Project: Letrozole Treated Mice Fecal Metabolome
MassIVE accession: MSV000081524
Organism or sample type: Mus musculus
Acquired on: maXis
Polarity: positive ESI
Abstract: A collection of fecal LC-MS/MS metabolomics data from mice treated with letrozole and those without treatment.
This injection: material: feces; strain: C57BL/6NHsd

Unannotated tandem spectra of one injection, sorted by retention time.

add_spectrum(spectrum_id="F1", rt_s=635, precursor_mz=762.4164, peak_mz=[99.0593, 115.0522, 117.0683, 133.0610, 157.0931, 175.0993, 233.1350, 273.1421, 291.1731, 341.1678, 395.2066, 407.2337, 445.1622, 519.2531, 637.3025, 759.7213, 760.0596, 760.3970], intensity=[23, 30, 54, 25, 100, 88, 92, 21, 21, 24, 19, 19, 21, 25, 20, 35, 29, 21])

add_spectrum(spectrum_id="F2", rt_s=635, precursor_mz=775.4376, peak_mz=[99.0590, 101.0777, 115.0518, 117.0692, 157.0931, 175.1022, 177.0836, 186.0891, 231.1146, 233.1358, 234.1376, 273.1625, 277.7952, 283.1257, 291.1650, 293.1487, 349.2022, 739.3697], intensity=[15, 20, 23, 100, 82, 81, 22, 25, 16, 72, 15, 18, 15, 20, 23, 15, 31, 18])

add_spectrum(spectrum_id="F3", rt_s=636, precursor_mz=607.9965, peak_mz=[117.0704, 157.0951, 175.1013, 233.1333, 244.1259, 291.1719, 337.0506, 380.1901, 389.1928, 409.1963, 409.6996, 447.2198, 448.2228, 467.7373, 469.2457, 503.2407, 505.2574, 563.2866], intensity=[80, 52, 41, 64, 21, 31, 20, 22, 64, 33, 21, 100, 26, 30, 19, 23, 70, 43])

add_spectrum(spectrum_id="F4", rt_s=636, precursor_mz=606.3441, peak_mz=[115.0542, 117.0688, 157.0936, 175.1020, 233.1348, 291.1675, 302.1608, 337.0479, 371.1756, 380.1823, 389.1864, 390.1899, 447.2168, 448.2265, 496.2529, 505.2556, 563.2820, 564.2885], intensity=[18, 47, 34, 61, 45, 40, 17, 38, 18, 18, 37, 21, 100, 30, 20, 45, 41, 27])

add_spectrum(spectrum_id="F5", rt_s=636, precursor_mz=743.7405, peak_mz=[115.0529, 117.0697, 157.0929, 175.1013, 186.0901, 215.1091, 233.1346, 255.1118, 291.1668, 409.7019, 438.2163, 447.2282, 467.2348, 505.2550, 563.2870, 621.3055, 679.3437, 737.3888], intensity=[31, 100, 56, 85, 31, 29, 69, 22, 52, 23, 31, 58, 22, 35, 30, 39, 44, 41])

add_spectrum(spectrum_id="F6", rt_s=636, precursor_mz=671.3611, peak_mz=[87.0272, 117.0693, 157.0934, 175.1035, 186.0929, 191.0946, 195.1147, 233.1358, 313.1466, 357.2215, 447.2189, 491.2419, 535.2576, 563.2722, 621.3143, 622.3202, 637.3151, 665.3466], intensity=[36, 62, 68, 71, 36, 28, 32, 100, 25, 39, 29, 29, 24, 23, 28, 32, 41, 33])

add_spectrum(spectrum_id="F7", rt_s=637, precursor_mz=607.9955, peak_mz=[115.0546, 117.0691, 175.0984, 176.1025, 186.0878, 226.9151, 233.1328, 291.1702, 331.1523, 337.0513, 387.1692, 389.1916, 429.2225, 447.2224, 505.2543, 545.2769, 563.2823, 564.2924], intensity=[24, 39, 100, 41, 31, 22, 92, 34, 36, 31, 23, 58, 30, 100, 74, 26, 57, 24])

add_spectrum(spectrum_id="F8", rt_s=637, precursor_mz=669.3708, peak_mz=[115.0550, 117.0679, 157.0952, 166.0993, 175.1018, 186.0893, 215.1134, 226.9127, 233.1333, 291.1688, 389.1939, 419.1914, 447.2218, 505.2575, 521.2425, 563.2911, 579.2798, 593.2838], intensity=[42, 71, 19, 15, 100, 19, 20, 22, 85, 31, 21, 19, 16, 22, 22, 15, 18, 17])

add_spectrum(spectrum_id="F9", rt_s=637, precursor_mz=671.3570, peak_mz=[99.0587, 115.0527, 117.0700, 133.0621, 157.0924, 175.1032, 177.0858, 186.0896, 233.1329, 252.1231, 291.1663, 357.2223, 365.0763, 389.1855, 447.2208, 563.2809, 621.3156, 651.3252], intensity=[24, 36, 61, 30, 60, 78, 30, 22, 100, 25, 33, 25, 25, 29, 25, 31, 24, 27])

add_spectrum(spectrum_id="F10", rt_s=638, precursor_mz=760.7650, peak_mz=[88.0295, 99.0611, 115.0519, 117.0678, 133.0626, 157.0929, 175.1018, 177.0832, 186.0899, 197.0833, 233.1340, 244.1191, 263.1428, 291.1665, 371.1759, 433.2045, 445.1591, 507.2311], intensity=[14, 20, 38, 100, 29, 43, 62, 17, 18, 15, 70, 15, 14, 22, 15, 14, 30, 16])

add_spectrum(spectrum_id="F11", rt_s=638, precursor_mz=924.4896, peak_mz=[115.0505, 117.0670, 118.0750, 157.0933, 175.1042, 233.1396, 244.1235, 291.1672, 303.1658, 447.2182, 498.2705, 607.2995, 914.5035, 921.8663, 922.0193, 922.5120, 922.8736, 924.4892], intensity=[11, 21, 11, 20, 11, 14, 18, 10, 11, 10, 15, 11, 10, 100, 44, 65, 10, 73])

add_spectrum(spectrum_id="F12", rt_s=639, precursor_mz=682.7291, peak_mz=[115.0522, 117.0689, 157.0933, 175.1019, 233.1347, 291.1675, 337.0479, 338.0509, 339.0542, 365.0761, 366.0793, 367.0819, 447.2263, 505.2510, 621.3116, 679.3477], intensity=[5, 16, 10, 17, 12, 5, 43, 16, 5, 100, 39, 13, 4, 5, 5, 6])

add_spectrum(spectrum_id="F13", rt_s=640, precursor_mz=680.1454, peak_mz=[337.0490, 338.0519, 365.0764, 366.0795], intensity=[49, 8, 100, 21])

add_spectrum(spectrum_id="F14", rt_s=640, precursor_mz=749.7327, peak_mz=[101.0732, 115.0522, 117.0689, 118.0735, 157.0928, 175.1025, 177.0795, 233.1352, 281.1339, 291.1715, 349.1989, 395.1872, 461.2161, 463.2103, 535.2521, 667.3228, 747.7493, 749.7328], intensity=[28, 43, 100, 25, 83, 65, 20, 83, 19, 55, 26, 19, 19, 22, 19, 21, 29, 26])

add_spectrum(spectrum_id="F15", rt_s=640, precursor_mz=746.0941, peak_mz=[115.0543, 117.0683, 133.0606, 157.0939, 175.1000, 186.0934, 233.1349, 234.1383, 244.1245, 291.1756, 409.2046, 438.2136, 496.2564, 505.2525, 563.2784, 621.3134, 737.3886, 738.3835], intensity=[35, 76, 34, 47, 88, 34, 100, 37, 27, 26, 30, 23, 24, 21, 24, 22, 38, 26])

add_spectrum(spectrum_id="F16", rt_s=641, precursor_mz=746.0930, peak_mz=[99.0609, 115.0506, 117.0678, 133.0628, 157.0922, 159.1072, 175.1025, 176.1053, 177.0806, 186.0880, 206.1007, 233.1351, 235.1202, 291.1702, 349.2015, 447.2170, 505.2490, 679.3503], intensity=[26, 23, 98, 21, 72, 20, 100, 19, 24, 18, 21, 62, 25, 34, 19, 24, 19, 26])

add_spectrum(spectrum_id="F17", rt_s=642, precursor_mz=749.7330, peak_mz=[99.0604, 115.0554, 117.0678, 133.0610, 157.0930, 159.1094, 175.1017, 177.0822, 197.0797, 215.1038, 233.1360, 234.1365, 255.1091, 291.1711, 533.2570, 621.3284, 679.3564, 739.3746], intensity=[34, 22, 100, 31, 65, 28, 99, 20, 25, 23, 90, 22, 23, 22, 20, 23, 26, 21])

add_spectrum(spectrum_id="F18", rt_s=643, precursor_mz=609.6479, peak_mz=[117.0674, 157.0930, 175.1024, 186.0935, 233.1329, 331.1515, 371.1780, 389.1872, 409.1981, 409.7035, 438.2184, 447.2207, 448.2278, 467.2337, 505.2508, 563.2891, 564.2845, 609.6468], intensity=[18, 10, 24, 16, 22, 10, 14, 35, 16, 13, 9, 39, 15, 11, 29, 34, 10, 100])

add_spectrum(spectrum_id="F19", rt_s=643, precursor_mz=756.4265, peak_mz=[99.0594, 115.0534, 117.0675, 157.0949, 159.1105, 175.1017, 186.0889, 195.1111, 233.1340, 244.1278, 291.1645, 407.2373, 445.1535, 446.1693, 505.2718, 563.2844, 665.3404, 737.3813], intensity=[33, 34, 97, 42, 25, 100, 27, 25, 97, 29, 45, 23, 47, 24, 22, 38, 22, 26])

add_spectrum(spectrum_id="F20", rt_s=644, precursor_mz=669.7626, peak_mz=[99.0679, 115.0623, 117.0773, 133.0707, 157.1059, 175.1154, 191.1095, 233.1524, 291.1939, 347.1768, 389.2185, 405.2101, 447.2538, 463.2525, 505.2923, 563.3279, 579.3231, 621.3615], intensity=[25, 28, 100, 21, 60, 82, 20, 45, 31, 22, 19, 23, 27, 26, 43, 21, 25, 22])

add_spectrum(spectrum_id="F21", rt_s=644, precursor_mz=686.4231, peak_mz=[115.0611, 117.0777, 157.1059, 175.1163, 233.1537, 235.1322, 349.2296, 389.2202, 391.2025, 438.2508, 447.2545, 505.2898, 507.2733, 555.3111, 563.3329, 621.3683, 679.4047, 681.3822], intensity=[24, 74, 25, 100, 97, 19, 22, 37, 25, 21, 40, 36, 22, 19, 33, 23, 33, 25])

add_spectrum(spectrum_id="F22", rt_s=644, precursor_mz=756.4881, peak_mz=[99.0690, 115.0616, 117.0779, 157.1072, 175.1169, 179.0998, 215.1434, 233.1560, 266.1521, 291.1902, 349.2281, 389.2166, 445.1935, 447.2553, 505.3031, 665.3983, 737.4435, 756.4879], intensity=[20, 22, 84, 47, 100, 41, 20, 66, 21, 50, 28, 23, 59, 22, 22, 23, 29, 42])

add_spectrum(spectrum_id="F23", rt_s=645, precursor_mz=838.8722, peak_mz=[87.0340, 99.0680, 117.0791, 133.0717, 157.1054, 175.1158, 176.1199, 177.0948, 197.0915, 215.1493, 226.9325, 233.1522, 234.1565, 325.1833, 362.8981, 481.2631, 498.8595, 795.4773], intensity=[25, 38, 76, 39, 66, 73, 27, 24, 19, 38, 21, 100, 24, 19, 26, 18, 17, 22])

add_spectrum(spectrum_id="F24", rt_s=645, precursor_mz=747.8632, peak_mz=[87.0389, 99.0740, 115.0727, 117.0869, 157.1183, 175.1297, 233.1715, 244.1635, 291.2132, 349.2608, 389.2406, 407.2173, 505.3329, 563.3738, 744.8399, 745.1785, 745.5088, 747.8682], intensity=[25, 26, 26, 86, 71, 89, 100, 22, 51, 19, 18, 18, 21, 18, 50, 35, 50, 22])

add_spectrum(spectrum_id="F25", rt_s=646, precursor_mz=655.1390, peak_mz=[117.0871, 157.1212, 175.1298, 186.1228, 233.1722, 291.2121, 337.1020, 338.1064, 339.1090, 389.2499, 419.2586, 447.2934, 477.3022, 593.3876, 621.4167], intensity=[11, 7, 19, 5, 15, 5, 100, 93, 19, 7, 4, 5, 4, 5, 6])

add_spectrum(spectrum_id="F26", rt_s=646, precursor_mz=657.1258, peak_mz=[117.0875, 157.1183, 175.1305, 233.1715, 244.1606, 291.2141, 337.1016, 361.2198, 389.2510, 419.2602, 447.2932, 477.3062, 505.3338, 535.3415, 563.3730, 564.3729, 621.4175, 651.4335], intensity=[53, 28, 87, 100, 35, 28, 34, 37, 43, 27, 58, 27, 35, 33, 35, 23, 64, 36])

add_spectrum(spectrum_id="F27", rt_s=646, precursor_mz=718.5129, peak_mz=[99.0764, 115.0706, 117.0889, 133.0836, 157.1178, 175.1308, 194.1183, 215.1673, 233.1731, 337.1010, 419.2531, 447.2840, 465.3416, 477.3128, 535.3361, 680.4681, 695.4495, 709.4650], intensity=[21, 31, 51, 15, 30, 75, 23, 19, 100, 18, 21, 15, 17, 16, 18, 17, 15, 24])

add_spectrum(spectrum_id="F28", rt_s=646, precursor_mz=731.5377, peak_mz=[99.0748, 115.0709, 117.0880, 137.1012, 157.1192, 158.1194, 175.1292, 177.1111, 215.1397, 215.1629, 233.1715, 234.1796, 291.2140, 405.2469, 621.4185, 654.4452, 711.4548, 731.5408], intensity=[17, 43, 79, 16, 69, 18, 100, 25, 16, 22, 77, 17, 30, 15, 17, 15, 18, 20])

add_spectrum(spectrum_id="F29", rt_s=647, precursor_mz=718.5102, peak_mz=[103.0724, 115.0694, 117.0869, 133.0815, 157.1198, 175.1300, 186.1199, 224.1666, 233.1711, 288.6920, 291.2104, 296.8547, 402.7874, 429.2771, 463.2823, 593.3766, 621.4055, 651.4273], intensity=[15, 19, 55, 13, 53, 76, 14, 15, 100, 15, 20, 13, 14, 26, 18, 14, 13, 15])

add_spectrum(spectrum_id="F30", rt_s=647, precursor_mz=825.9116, peak_mz=[115.0717, 117.0862, 118.0880, 133.0819, 157.1193, 175.1284, 177.1074, 233.1730, 239.1489, 291.2128, 349.2540, 516.3707, 754.5016, 822.8658, 823.2242, 823.5528, 823.8885, 825.9155], intensity=[25, 54, 22, 22, 77, 62, 16, 100, 16, 23, 25, 14, 18, 24, 19, 17, 18, 25])

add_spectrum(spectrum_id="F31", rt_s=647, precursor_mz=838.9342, peak_mz=[115.0690, 117.0873, 118.0898, 133.0794, 137.0950, 157.1195, 175.1307, 186.1235, 191.1253, 233.1684, 291.2152, 337.1143, 363.9035, 491.3147, 621.4236, 679.4517, 737.4911, 795.5393], intensity=[23, 100, 13, 17, 13, 47, 98, 14, 17, 47, 23, 14, 17, 15, 22, 16, 18, 19])

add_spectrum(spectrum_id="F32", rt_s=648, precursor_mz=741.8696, peak_mz=[115.0709, 117.0874, 157.1178, 175.1292, 186.1207, 197.1116, 233.1721, 244.1648, 273.1814, 291.2129, 292.2230, 447.2910, 467.3063, 505.3309, 563.3755, 621.4138, 679.4625, 737.5015], intensity=[25, 69, 44, 100, 32, 21, 64, 33, 24, 39, 23, 44, 22, 30, 38, 34, 44, 41])

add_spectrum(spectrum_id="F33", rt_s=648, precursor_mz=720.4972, peak_mz=[115.0687, 117.0859, 147.0967, 157.1183, 175.1292, 209.1222, 215.1591, 224.1654, 233.1712, 291.2137, 395.2543, 447.3023, 449.2621, 453.2955, 561.3851, 621.4099, 679.4624, 695.4407], intensity=[30, 78, 32, 29, 87, 24, 39, 26, 100, 35, 23, 26, 23, 28, 22, 24, 21, 25])

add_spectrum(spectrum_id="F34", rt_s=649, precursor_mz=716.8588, peak_mz=[115.0702, 117.0853, 133.0817, 157.1186, 159.1357, 175.1291, 177.1088, 215.1450, 233.1740, 291.2169, 405.2458, 407.3018, 477.3018, 621.4203, 651.4148, 681.4464, 695.4594, 709.4691], intensity=[16, 53, 30, 37, 24, 100, 15, 15, 57, 39, 17, 18, 14, 19, 14, 14, 16, 18])

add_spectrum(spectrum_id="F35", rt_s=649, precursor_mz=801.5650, peak_mz=[87.0425, 115.0699, 117.0861, 157.1174, 175.1272, 233.1729, 251.1830, 291.2126, 331.2275, 409.2722, 447.2930, 551.8882, 621.4153, 679.4530, 737.4955, 738.5098, 795.5452, 801.5759], intensity=[17, 20, 94, 52, 86, 100, 17, 44, 24, 19, 19, 17, 23, 32, 19, 21, 20, 18])

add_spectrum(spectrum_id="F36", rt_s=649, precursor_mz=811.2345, peak_mz=[115.0739, 117.0868, 133.0826, 157.1176, 159.1381, 175.1287, 233.1727, 235.1550, 244.1623, 291.2178, 340.2105, 349.2646, 447.2901, 569.3829, 574.4177, 607.3973, 808.5513, 809.5880], intensity=[23, 100, 19, 63, 17, 79, 68, 13, 12, 24, 11, 13, 16, 12, 12, 12, 35, 16])

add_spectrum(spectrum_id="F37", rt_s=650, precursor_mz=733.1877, peak_mz=[99.0762, 108.0811, 115.0711, 117.0866, 157.1179, 159.1344, 175.1298, 177.1098, 195.1460, 215.1589, 233.1723, 291.2145, 389.2498, 447.2912, 505.3354, 595.3608, 621.4206, 679.4605], intensity=[17, 15, 45, 97, 55, 18, 100, 17, 17, 25, 64, 37, 18, 18, 24, 15, 16, 16])

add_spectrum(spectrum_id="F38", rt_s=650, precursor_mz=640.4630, peak_mz=[99.0753, 117.0868, 157.1219, 175.1276, 233.1733, 291.2157, 337.1044, 351.2214, 375.2332, 389.2553, 433.2779, 447.2844, 505.3336, 549.3571, 563.3788, 607.3990, 621.4200, 638.4196], intensity=[23, 86, 40, 100, 74, 25, 34, 23, 48, 21, 39, 43, 36, 31, 24, 25, 33, 24])

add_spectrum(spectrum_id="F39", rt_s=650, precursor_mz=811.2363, peak_mz=[99.0760, 115.0695, 117.0887, 133.0808, 157.1174, 159.1323, 175.1313, 215.1603, 233.1716, 235.1540, 291.2143, 337.1018, 434.7892, 446.2863, 604.4576, 795.5457, 808.2044, 808.8915], intensity=[31, 47, 76, 27, 75, 22, 100, 29, 91, 25, 42, 19, 22, 21, 20, 18, 22, 31])

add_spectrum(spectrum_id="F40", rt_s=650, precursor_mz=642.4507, peak_mz=[115.0700, 117.0867, 133.0804, 157.1181, 175.1269, 233.1708, 291.2129, 337.1033, 389.2466, 409.2654, 433.2713, 447.2923, 489.3248, 491.3182, 549.3604, 563.3725, 607.3953, 621.4143], intensity=[44, 100, 43, 66, 43, 85, 40, 48, 69, 46, 54, 73, 40, 47, 67, 49, 64, 62])

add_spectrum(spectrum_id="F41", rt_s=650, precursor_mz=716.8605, peak_mz=[115.0699, 116.0736, 117.0879, 133.0808, 157.1196, 175.1298, 197.1123, 215.1519, 216.9217, 233.1719, 239.1458, 291.2142, 439.2759, 447.2898, 565.3566, 621.4156, 651.4249, 679.4609], intensity=[38, 13, 65, 17, 35, 100, 27, 25, 15, 65, 22, 15, 14, 19, 14, 13, 14, 14])

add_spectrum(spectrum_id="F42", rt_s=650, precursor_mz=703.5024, peak_mz=[99.0752, 115.0703, 117.0868, 133.0819, 157.1181, 175.1303, 176.1339, 233.1709, 255.1572, 291.2159, 294.9367, 349.2607, 365.1339, 366.1378, 430.9107, 467.3088, 482.8195], intensity=[4, 7, 14, 5, 14, 20, 6, 14, 4, 7, 4, 4, 100, 5, 5, 5, 4])

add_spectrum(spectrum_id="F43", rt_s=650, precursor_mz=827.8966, peak_mz=[99.0766, 115.0715, 117.0880, 133.0824, 157.1190, 159.1330, 175.1314, 177.1095, 209.1216, 215.1603, 233.1721, 239.1452, 291.2135, 477.3099, 503.3218, 825.5790, 825.9263, 827.9005], intensity=[37, 46, 60, 17, 53, 26, 100, 28, 21, 17, 22, 20, 26, 15, 16, 18, 16, 20])

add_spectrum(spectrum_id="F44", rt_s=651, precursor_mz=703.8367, peak_mz=[115.0690, 117.0870, 118.0941, 157.1180, 175.1287, 177.1104, 226.9506, 233.1705, 291.2131, 337.1015, 349.2533, 365.1346, 366.1385, 389.2449, 563.3653, 593.3819, 666.4446, 679.4644], intensity=[7, 16, 4, 10, 19, 4, 5, 30, 8, 5, 8, 100, 12, 5, 7, 7, 4, 5])

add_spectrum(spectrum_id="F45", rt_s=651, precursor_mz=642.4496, peak_mz=[115.0724, 117.0857, 157.1192, 175.1312, 206.1355, 215.1450, 233.1718, 255.1554, 375.2321, 389.2506, 409.2598, 433.2734, 447.2930, 491.3210, 505.3311, 549.3624, 607.4052, 621.4164], intensity=[47, 88, 60, 61, 34, 37, 100, 44, 44, 68, 45, 43, 83, 44, 65, 52, 47, 52])

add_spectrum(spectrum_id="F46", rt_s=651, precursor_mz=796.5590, peak_mz=[115.0726, 117.0868, 157.1165, 158.1205, 175.1294, 177.1072, 215.1478, 226.9459, 233.1722, 253.1600, 273.1855, 291.2118, 365.1346, 389.2534, 447.2930, 538.3619, 737.5388, 794.2144], intensity=[36, 100, 59, 17, 84, 14, 15, 14, 67, 16, 14, 39, 32, 21, 27, 18, 15, 16])

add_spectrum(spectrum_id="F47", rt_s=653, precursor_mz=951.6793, peak_mz=[99.0782, 117.0860, 157.1203, 159.1335, 175.1276, 186.1171, 233.1712, 237.1553, 291.2143, 320.2360, 407.2992, 498.3521, 621.4267, 723.4979, 948.7031, 949.2017, 949.6989, 951.6798], intensity=[15, 22, 14, 20, 36, 16, 64, 15, 41, 21, 18, 15, 13, 21, 36, 19, 19, 100])

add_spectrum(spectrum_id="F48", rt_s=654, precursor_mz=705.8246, peak_mz=[115.0709, 117.0876, 157.1178, 175.1282, 226.9516, 233.1722, 365.1347, 366.1371], intensity=[7, 8, 6, 6, 5, 14, 100, 19])

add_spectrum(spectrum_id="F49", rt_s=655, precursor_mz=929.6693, peak_mz=[117.0885, 157.1209, 159.1300, 175.1313, 186.1219, 233.1725, 244.1622, 291.2157, 349.2592, 447.2919, 505.3414, 621.4178, 737.5099, 853.5827, 926.6870, 927.1935, 927.7007, 929.6707], intensity=[70, 50, 21, 49, 23, 41, 37, 26, 33, 24, 30, 40, 25, 21, 42, 43, 63, 100])

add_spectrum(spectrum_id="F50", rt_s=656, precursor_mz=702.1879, peak_mz=[115.0721, 117.0861, 157.1175, 175.1301, 186.1222, 205.1425, 215.1588, 226.9480, 233.1760, 331.2487, 365.1371, 389.2516, 433.2768, 447.2900, 449.2672, 593.3846, 637.4255, 681.4459], intensity=[34, 92, 33, 100, 15, 19, 19, 13, 61, 13, 17, 19, 18, 23, 15, 17, 20, 17])

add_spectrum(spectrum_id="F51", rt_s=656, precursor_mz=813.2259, peak_mz=[87.0397, 99.0727, 115.0720, 117.0872, 133.0825, 157.1197, 159.1354, 175.1296, 176.1355, 215.1597, 233.1725, 291.2160, 411.2550, 679.4552, 739.4833, 811.2491, 811.5414, 813.2313], intensity=[26, 23, 44, 65, 19, 77, 29, 100, 19, 26, 57, 59, 17, 18, 17, 24, 24, 28])

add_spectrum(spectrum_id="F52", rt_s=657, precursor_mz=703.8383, peak_mz=[115.0717, 117.0877, 157.1195, 166.1245, 175.1301, 186.1203, 206.1345, 226.9499, 233.1733, 291.2158, 365.1356, 389.2512, 419.2597, 447.2859, 505.3309, 507.3084, 637.4191, 679.4586], intensity=[18, 27, 21, 6, 28, 7, 7, 7, 24, 10, 100, 6, 5, 7, 6, 5, 6, 6])

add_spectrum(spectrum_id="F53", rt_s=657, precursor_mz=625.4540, peak_mz=[117.0871, 157.1174, 175.1317, 186.1209, 233.1726, 234.1764, 273.1845, 313.1954, 331.2005, 337.0965, 371.2415, 389.2500, 438.7861, 447.2876, 505.3315, 563.3762, 621.4252, 623.4755], intensity=[91, 39, 100, 25, 81, 24, 23, 36, 20, 22, 22, 53, 21, 76, 51, 41, 48, 28])

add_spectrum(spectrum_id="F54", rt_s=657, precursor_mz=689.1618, peak_mz=[115.0701, 117.0889, 118.0918, 157.1195, 175.1297, 186.1215, 215.1414, 215.1612, 233.1708, 234.1723, 389.2480, 407.3026, 419.2549, 447.2968, 463.2869, 563.3700, 593.3942, 679.4473], intensity=[23, 48, 21, 54, 100, 29, 17, 22, 40, 16, 33, 25, 18, 17, 19, 17, 18, 16])

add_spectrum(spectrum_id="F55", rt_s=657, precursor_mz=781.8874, peak_mz=[97.0619, 99.0758, 115.0710, 117.0868, 134.0832, 157.1178, 159.1333, 175.1291, 177.1101, 215.1618, 233.1726, 244.1659, 291.2136, 349.2676, 432.2642, 690.4991, 759.5286, 781.8889], intensity=[19, 17, 37, 100, 17, 49, 34, 81, 23, 31, 54, 17, 17, 22, 22, 16, 17, 17])

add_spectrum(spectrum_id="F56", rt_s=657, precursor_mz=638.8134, peak_mz=[115.0722, 117.0866, 157.1189, 159.1349, 175.1299, 233.1711, 291.2144, 337.1026, 375.2313, 380.2471, 389.2493, 433.2766, 447.2914, 467.3055, 491.3147, 505.3347, 563.3806, 621.4203], intensity=[48, 86, 38, 29, 100, 89, 36, 26, 37, 29, 48, 27, 72, 26, 47, 43, 29, 30])

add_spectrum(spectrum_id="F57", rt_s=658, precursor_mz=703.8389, peak_mz=[115.0710, 117.0875, 157.1190, 175.1298, 197.1119, 233.1712, 291.2130, 365.1353, 366.1389, 389.2478, 433.2767, 447.2931, 449.2732, 505.3326, 621.4190, 623.3986, 679.4649, 681.4463], intensity=[8, 30, 16, 22, 7, 22, 10, 100, 8, 7, 6, 7, 6, 9, 6, 6, 6, 8])

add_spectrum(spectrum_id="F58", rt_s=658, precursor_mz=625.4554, peak_mz=[117.0875, 157.1183, 175.1311, 186.1209, 215.1465, 216.9205, 233.1727, 291.2153, 351.2209, 389.2483, 447.2938, 448.2957, 467.3113, 505.3341, 506.3318, 563.3829, 621.4227, 622.4208], intensity=[77, 34, 86, 43, 41, 33, 99, 47, 31, 100, 95, 46, 32, 60, 30, 92, 93, 32])

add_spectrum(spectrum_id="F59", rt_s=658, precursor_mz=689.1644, peak_mz=[99.0752, 101.0942, 115.0726, 117.0875, 157.1192, 175.1313, 186.1205, 194.1204, 233.1721, 291.2166, 347.2101, 389.2502, 405.2393, 463.2957, 505.3315, 621.4157, 637.4148, 686.1994], intensity=[16, 13, 15, 66, 50, 100, 13, 15, 41, 23, 13, 20, 13, 13, 23, 13, 15, 12])

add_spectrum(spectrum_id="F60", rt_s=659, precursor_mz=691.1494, peak_mz=[115.0714, 117.0858, 157.1199, 175.1313, 186.1192, 215.1622, 223.1460, 233.1725, 244.1648, 291.2138, 337.1043, 395.2465, 447.2957, 563.3767, 579.3739, 637.4133, 665.4517, 679.4598], intensity=[39, 82, 55, 100, 38, 24, 24, 91, 35, 41, 23, 23, 23, 36, 26, 27, 26, 36])
